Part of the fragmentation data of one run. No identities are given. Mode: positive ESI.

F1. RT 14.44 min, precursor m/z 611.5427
strong (>30%): 576.537 314.283 594.257 313.191 338.318
medium (5-30%): 313.734 337.266 264.232 311.306 339.381 284.293 594.900 327.385 331.288 555.101 537.435 201.258 592.611
weak (<5%): 555.634 211.178 320.275 569.648

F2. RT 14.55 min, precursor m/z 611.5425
strong (>30%): 576.407 337.326 313.302 314.376 338.331 594.436 593.614
medium (5-30%): 161.183 355.275 264.092 283.320 245.244 354.378 519.690 295.280 425.348 483.476 340.398 594.940 263.176 164.196 351.700

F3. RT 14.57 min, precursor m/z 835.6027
strong (>30%): 550.253 524.240 776.514
medium (5-30%): 506.527 693.475 551.379 775.376 652.780 507.603 579.377 525.253 561.338 556.613 456.342 568.286 651.250 520.280
weak (<5%): 577.407 311.244 537.436 447.513 655.439

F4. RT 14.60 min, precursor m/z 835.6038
strong (>30%): 524.254 551.449 550.465 506.194 525.324
medium (5-30%): 569.231 776.509 568.235 652.429 507.147 775.429 241.884 523.607 737.621 552.561 680.990 817.849
weak (<5%): 575.626 680.397

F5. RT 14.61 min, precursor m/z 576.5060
strong (>30%): 319.192 320.196 263.135 313.203 314.266 264.188 245.167
medium (5-30%): 239.035 502.436 163.031 149.051 175.028 265.221 134.949 246.132 237.085 161.108 146.988 189.058 177.051 221.073 266.184

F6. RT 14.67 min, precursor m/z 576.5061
strong (>30%): 319.217 320.221 263.155 313.237 314.245 264.158 245.110
medium (5-30%): 502.395 149.014 163.048 239.065 175.037 265.192 246.143 161.032 134.995 237.144 301.171 238.211 189.027 266.196 147.038

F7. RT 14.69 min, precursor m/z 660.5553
strong (>30%): 643.396 339.241
medium (5-30%): 625.596 642.612 287.188 337.173 269.233 315.266 327.139 643.930 361.083
weak (<5%): 600.579 295.321 268.047 363.133 170.868

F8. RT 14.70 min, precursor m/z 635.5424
strong (>30%): 618.454
medium (5-30%): 600.558 314.233 313.186
weak (<5%): 338.180 617.414 337.185 340.290 339.292 287.302 288.166 307.302 362.419

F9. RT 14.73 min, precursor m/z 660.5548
strong (>30%): 643.521 625.442 197.163
medium (5-30%): 374.279 186.010 476.720 642.637 600.652 305.189 303.362 519.616 314.275 310.179 361.417 336.413 534.364 581.498 425.125 642.130
weak (<5%): 526.507 544.545

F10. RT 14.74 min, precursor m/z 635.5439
strong (>30%): 618.526
medium (5-30%): 600.432 313.215 314.194 617.327
weak (<5%): 338.037 339.230 361.209 288.159 269.134 362.123

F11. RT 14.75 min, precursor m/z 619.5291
strong (>30%): 601.453 527.420
medium (5-30%): 600.475 545.432 287.148 288.154 339.244 313.216 583.468
weak (<5%): 509.417 337.250 314.254 526.450 270.202 269.173 447.393 433.344

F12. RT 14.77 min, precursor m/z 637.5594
strong (>30%): 601.455 619.446 602.472 620.415 339.220 337.210
medium (5-30%): 340.249 338.219

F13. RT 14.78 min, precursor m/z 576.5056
strong (>30%): 319.207 320.205 313.225 263.107 314.214 245.152 239.055 264.186
medium (5-30%): 502.423 175.016 149.000 246.136 189.032 161.001 135.016 237.144 163.057 301.188 265.252 501.391 146.966 151.050

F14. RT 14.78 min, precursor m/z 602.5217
strong (>30%): 319.189 263.128 265.203 339.207 527.427
medium (5-30%): 320.237 245.137 247.152 528.476 163.037 340.217 149.037 545.468 337.228 266.196 546.442 264.184 321.254 175.039 189.057 509.472 177.030

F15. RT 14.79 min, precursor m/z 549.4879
strong (>30%): 237.108 313.181 265.206 239.049 219.130
medium (5-30%): 264.194 134.962 148.981 475.386 293.179 136.990 162.991 210.992 150.953 285.147 531.526 247.157 165.051 221.074 530.430
weak (<5%): 177.081 153.092

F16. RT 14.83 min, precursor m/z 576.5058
strong (>30%): 319.235 313.204 320.254 263.158 314.218 264.177 245.138 239.017
medium (5-30%): 148.994 502.435 163.010 265.185 175.027 135.019 161.009 246.153 177.076 146.969 237.137 189.047 501.415 266.319

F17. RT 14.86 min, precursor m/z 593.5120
strong (>30%): 575.422 337.224 313.200
medium (5-30%): 501.364 263.153 245.161 339.217 311.253 257.142
weak (<5%): 353.309 519.220 239.129 221.077 319.258 265.211

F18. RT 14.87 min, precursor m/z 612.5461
strong (>30%): 577.461 595.499 339.231 314.312
medium (5-30%): 338.307 313.328 594.841 315.267 337.267 340.364 575.457 357.353
weak (<5%): 594.106 268.914 162.112 355.023 356.183 584.628 303.167 188.091

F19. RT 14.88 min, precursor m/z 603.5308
strong (>30%): 265.172 319.220 320.211 263.174 528.458 339.261 266.208 264.143 340.252 247.184
medium (5-30%): 546.432 163.045 529.451 148.998 321.187 245.126 175.017 246.181 510.398 338.307 161.004 547.425

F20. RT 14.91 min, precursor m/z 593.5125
strong (>30%): 575.469 313.161 337.192
medium (5-30%): 501.412 245.237 257.249 263.200 339.096 353.274 311.074
weak (<5%): 193.177 238.997 301.279 519.518 319.200 574.829 189.049

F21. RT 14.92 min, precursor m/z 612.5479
strong (>30%): 577.369 595.349 314.217 313.302 339.326 315.233
medium (5-30%): 338.188 594.614 264.322 337.282
weak (<5%): 451.201 340.333 333.138 577.934 265.302 359.187 390.661 245.277 575.350 548.088

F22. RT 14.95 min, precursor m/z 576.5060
strong (>30%): 319.199 313.167 320.208 263.149 314.173 264.126
medium (5-30%): 245.131 148.958 502.595 163.032 239.150 134.985 246.135 265.199 147.039 175.078 161.069 484.484 158.948 237.237 339.305 177.066

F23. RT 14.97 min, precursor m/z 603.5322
strong (>30%): 265.187 319.219 263.136 320.226 266.196 339.256 528.468 264.159 340.235 529.476 321.218 546.494 247.171
medium (5-30%): 245.155 163.004 149.023 510.464 246.135 547.462 341.268 338.162 175.025

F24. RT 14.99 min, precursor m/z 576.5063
strong (>30%): 319.225 320.203 263.179 313.232 314.243 264.155 502.412 245.159 163.028
medium (5-30%): 148.982 239.047 246.207 177.013 175.012 265.248 161.020 134.994 237.172 189.133 301.233 147.040 238.198

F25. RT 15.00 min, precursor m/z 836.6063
strong (>30%): 551.378 507.323 525.507 524.323 506.408 651.611 550.340
medium (5-30%): 569.036 652.506 694.548 552.489 568.330 569.550 186.107 570.399 580.547 738.667 341.067 504.236 354.224 508.494 553.248

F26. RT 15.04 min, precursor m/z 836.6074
strong (>30%): 551.369 524.304 525.473 651.413
medium (5-30%): 507.306 552.419 550.372 506.435 568.420 738.511 695.402 562.272 694.268 526.571 652.022 557.414 340.931
weak (<5%): 226.127 569.450 535.449 653.348 253.231

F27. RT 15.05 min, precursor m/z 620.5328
strong (>30%): 601.471 602.460 527.438
medium (5-30%): 545.476 528.452 546.437 509.400
weak (<5%): 583.475 337.223 584.480 339.279 510.401 447.401

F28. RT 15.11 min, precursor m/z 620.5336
strong (>30%): 601.501 602.468 527.462 528.436
medium (5-30%): 546.420 545.448 584.447 583.451 509.471
weak (<5%): 510.472 337.187 339.252 433.337

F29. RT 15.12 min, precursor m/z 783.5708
strong (>30%): 724.398 183.960 628.461 603.314
medium (5-30%): 502.427 605.548 642.848 184.998 227.199 620.532 642.101
weak (<5%): 496.223 621.852

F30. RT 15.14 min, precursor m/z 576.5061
strong (>30%): 319.182 313.199 320.174 314.230 263.153 264.254 245.164
medium (5-30%): 239.058 502.398 149.025 246.174 163.069 161.026 175.021 135.011 146.979 189.078 237.133 177.097 266.239 302.216 301.172

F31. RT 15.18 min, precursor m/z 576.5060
strong (>30%): 319.207 320.202 263.130 313.205 314.204 264.140 245.203
medium (5-30%): 502.532 163.001 134.978 148.997 175.138 238.962 339.258 161.016 237.183 246.232 177.093 302.195 189.077 501.540 240.151

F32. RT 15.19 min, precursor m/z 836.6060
strong (>30%): 551.232 524.307 525.291 507.275
medium (5-30%): 651.465 552.349 550.283 738.698 776.591 569.576 526.241 506.276 737.976 448.086 341.340 543.601 186.164 817.955
weak (<5%): 710.726 484.317 410.328 472.228

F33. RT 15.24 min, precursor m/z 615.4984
strong (>30%): 359.225
medium (5-30%): 337.138 303.189 313.191 335.278 597.417
weak (<5%): 263.118 479.718 319.327 541.501 279.214 357.257 256.839 251.249 339.344 425.112

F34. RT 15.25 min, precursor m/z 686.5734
strong (>30%): 341.273 669.430 293.096
medium (5-30%): 432.087 612.563 245.082 231.222 537.954 651.406 430.130 339.238 528.778
weak (<5%): 532.636 431.182 541.909

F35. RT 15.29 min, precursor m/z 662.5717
strong (>30%): 608.181
medium (5-30%): 496.100 407.257 352.222 385.280 482.681 353.232 646.412 607.502 551.134
weak (<5%): 408.182 552.273

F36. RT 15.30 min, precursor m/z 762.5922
strong (>30%): 183.981 184.972
medium (5-30%): 185.971

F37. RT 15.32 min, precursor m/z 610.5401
strong (>30%): 313.212 575.421 337.184
medium (5-30%): 593.272 263.137
weak (<5%): 339.243 311.141 331.196 245.108

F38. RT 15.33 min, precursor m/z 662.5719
strong (>30%): 645.273 341.201 627.639
medium (5-30%): 230.043 644.592 340.138
weak (<5%): 363.182 351.273

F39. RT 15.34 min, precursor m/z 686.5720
strong (>30%): 341.260 669.474 668.508
medium (5-30%): 339.251 313.266 651.377 311.009 430.191 265.129 295.055 431.134 429.045
weak (<5%): 651.957 346.871 356.227 159.042 407.502 444.958

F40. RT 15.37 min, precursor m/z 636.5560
strong (>30%): 601.424 619.411 337.225 339.215
weak (<5%): 618.586

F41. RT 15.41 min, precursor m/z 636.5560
strong (>30%): 601.443 619.431 337.212
medium (5-30%): 339.228

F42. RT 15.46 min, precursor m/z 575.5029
strong (>30%): 319.226 313.212 263.158 245.095
medium (5-30%): 238.999 501.480 162.949 175.042 149.029 339.244 161.073 189.060 301.169 177.096 147.096 135.064 235.035 265.152 237.092 213.032 221.061 199.013

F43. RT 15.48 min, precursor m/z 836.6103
strong (>30%): 551.326 525.393 507.373 651.409 524.419 550.342 738.759 552.322
medium (5-30%): 653.504 694.499 776.545 575.528 508.315 652.226 506.434 775.568 526.268 210.257 309.368 568.276 495.881 236.290

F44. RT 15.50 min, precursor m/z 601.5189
strong (>30%): 319.238 339.227 265.174 263.130 527.399
medium (5-30%): 337.254 245.166 545.490 247.200 163.045 509.447 149.027 160.999 175.032 321.211 301.203 177.048 189.046 439.328 159.037 283.152 147.025

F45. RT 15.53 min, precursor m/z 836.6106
strong (>30%): 551.291 776.515 507.556 524.400 651.768 341.221 552.424 651.237 777.545
medium (5-30%): 550.250 695.070 525.992 506.128 503.204 367.107 818.655 568.966 670.915 653.030 681.448 525.149 695.697

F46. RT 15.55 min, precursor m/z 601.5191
strong (>30%): 319.210 339.222 265.163 263.184 527.461 545.505
medium (5-30%): 245.142 337.207 163.025 149.154 509.452 247.197 321.157 175.026 189.116 583.447 177.094 146.952 301.191 161.169 145.079 335.203

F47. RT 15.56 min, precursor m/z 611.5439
strong (>30%): 314.299 576.557 338.310 313.194
medium (5-30%): 592.759 537.486 248.188 594.524 264.255 160.812 273.151 277.071 284.106 431.182 460.199 523.409 339.356 351.099 227.094 237.283 178.910 230.911

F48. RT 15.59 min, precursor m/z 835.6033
strong (>30%): 775.289 506.559 776.316 550.381 525.312 524.324
medium (5-30%): 551.190 568.422 356.159 774.544 207.986 497.200 531.308 555.536 637.221 694.866 652.737 507.583 650.665 776.889 490.414 505.310

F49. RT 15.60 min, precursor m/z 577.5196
strong (>30%): 265.170 313.209
medium (5-30%): 247.171 239.072 321.250 149.025 320.194 264.177 503.386 319.191 314.211 134.987 150.998 163.051 165.042 263.139 136.973 177.049 221.118
weak (<5%): 246.185 237.125 502.399

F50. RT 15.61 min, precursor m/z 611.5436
strong (>30%): 314.329 337.316 576.489 355.098
medium (5-30%): 262.036 311.217 341.380 356.108 163.171 282.099 312.361 593.734 594.514 172.904 519.544 154.957 331.264 243.005 451.416 187.140 405.235 307.312

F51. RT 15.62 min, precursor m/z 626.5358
strong (>30%): 341.258
medium (5-30%): 465.351 553.561 345.211 339.223 269.094 327.141 347.276 609.431
weak (<5%): 466.364 608.607 571.415 201.138 203.048 313.372 319.292 187.086 264.261 395.384 263.165 215.157 535.399

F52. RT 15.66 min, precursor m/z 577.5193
strong (>30%): 265.162 313.218
medium (5-30%): 247.177 239.126 321.224 264.191 149.014 135.000 320.179 319.254 503.497 151.009 163.019 314.245 165.015 136.998 263.154
weak (<5%): 221.118 245.131 502.503 179.119 177.167

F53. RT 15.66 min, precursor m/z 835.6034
strong (>30%): 776.488 506.378 550.419 775.756
medium (5-30%): 551.500 774.535 680.674 673.867 524.267 554.157 694.787 568.580 652.331 655.693 567.965 651.571 799.607 313.268
weak (<5%): 525.537 649.979 307.045

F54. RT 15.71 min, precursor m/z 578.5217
strong (>30%): 265.170 266.169 247.172 239.068
medium (5-30%): 313.233 321.280 314.252 240.045 248.197 134.982 163.112 149.034 504.607 322.312 503.371 150.948 165.038 136.982
weak (<5%): 164.041 153.076 297.276 221.119

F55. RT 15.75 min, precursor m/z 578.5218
strong (>30%): 265.159 266.155
medium (5-30%): 247.159 239.103 313.183 240.050 248.141 321.225 314.183 504.406 135.019 149.010 322.256 162.942 165.006 151.014 137.000 503.468
weak (<5%): 221.233 153.078 150.036 264.192

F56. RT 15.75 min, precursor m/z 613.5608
strong (>30%): 327.386 264.190 339.099 265.328 596.614
medium (5-30%): 596.033 313.302 368.656 539.739 367.171 284.357 341.357 301.367 359.681 314.087 557.317 330.955 332.966 286.325 381.406 339.963 337.324

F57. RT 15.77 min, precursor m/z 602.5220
strong (>30%): 319.198 265.177 339.241 263.158 527.403 245.172 545.459
medium (5-30%): 163.060 320.200 148.992 337.194 247.156 528.550 264.160 175.054 546.468 161.037 509.411 340.268 266.196 321.209 177.041

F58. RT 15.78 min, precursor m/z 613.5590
strong (>30%): 327.306 265.295 503.539 366.169
medium (5-30%): 578.533 325.379 519.390 435.449 539.076 329.180 595.680 262.138 337.230 314.103 557.362 356.414 161.133 381.406 339.224 267.221 277.230 287.044

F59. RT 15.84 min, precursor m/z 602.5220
strong (>30%): 319.214 265.165 263.144 339.245 527.480 545.394 245.172
medium (5-30%): 163.041 247.185 337.249 149.040 175.043 264.205 509.412 320.243 528.447 546.481 161.050 321.222 584.477 189.064 266.150

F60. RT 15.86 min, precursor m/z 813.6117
strong (>30%): 183.964 185.048
medium (5-30%): 186.114 628.535
weak (<5%): 795.565 526.397 528.419 187.128

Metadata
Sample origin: Mus musculus
Mass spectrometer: LTQ-FT Thermo Scientific
Preparation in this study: Lipid droplets isolated from mouse liver, lipids extracted, diluted 1:50 for TG and 1:3 for phospholipids; reverse-phase C18 UHPLC (Hypersil GOLD) with positive ESI on LTQ-FT Ultra.
Sample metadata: treatment: fasted, normal chow diet; material: hepatocyte lipid droplets; genotype: wild type; method: phospholipid positive mode LC-MS, FT-ICR
Project: MetaboLights MTBLS26 - GNPS Lipidomic analysis of lipid droplets from murine hepatocytes reveals distinct signatures for nutritional stress.
Tags: murine
Accession: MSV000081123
